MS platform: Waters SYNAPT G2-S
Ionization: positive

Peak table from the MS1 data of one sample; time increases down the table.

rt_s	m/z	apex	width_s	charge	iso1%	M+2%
865	106.943	5.6e2	14	-	-	-
865	905.753	5.6e2	44	-	-	-
865	394.878	5.1e2	6	-	-	-
865	85.068	5.0e2	14	-	-	-
865	490.221	5.0e2	69	-	-	-
865	975.806	4.5e2	42	-	-	-
865	457.334	4.3e2	8	-	-	-
865	751.598	3.8e2	14	-	-	-
865	785.303	3.6e2	17	-	-	-
865	233.074	3.5e2	23	-	-	-
866	469.336	6.3e2	44	-	-	-
866	622.398	3.9e2	16	-	-	-
866	139.116	3.2e2	21	-	-	-
866	649.428	2.8e2	19	-	-	-
866	718.594	2.7e2	10	-	-	-
868	138.059	4.7e2	10	-	-	-
868	158.089	4.4e2	8	-	-	-
868	174.144	4.2e2	15	-	-	-
868	460.200	3.9e2	32	-	-	-
870	577.461	6.3e2	16	-	-	-
870	146.991	5.1e2	36	-	-	-
870	381.180	4.8e2	19	-	-	-
870	81.037	4.0e2	8	-	-	-
870	184.884	3.6e2	17	-	-	-
872	773.543	5.7e2	8	-	-	-
874	100.503	6.5e2	13	-	-	-
874	104.946	4.3e2	9	-	-	-
877	79.989	5.9e2	7	-	-	-
877	354.195	5.8e2	7	-	-	-
877	272.879	4.0e2	16	-	-	-
877	203.123	2.9e2	15	-	-	-
879	133.968	5.9e2	13	-	-	-
879	142.975	4.5e2	15	-	-	-
879	244.882	4.3e2	13	-	-	-
879	140.980	4.2e2	18	-	-	-
879	183.957	2.6e2	13	-	-	-
886	242.884	2.8e2	14	-	-	-
890	160.942	6.0e2	22	-	-	-
890	157.996	5.0e2	15	-	-	-
890	400.343	3.8e2	14	-	-	-
890	292.877	3.2e2	11	-	-	-
891	170.092	1.8e2	11	-	-	-
893	229.856	1.5e2	11	-	-	-
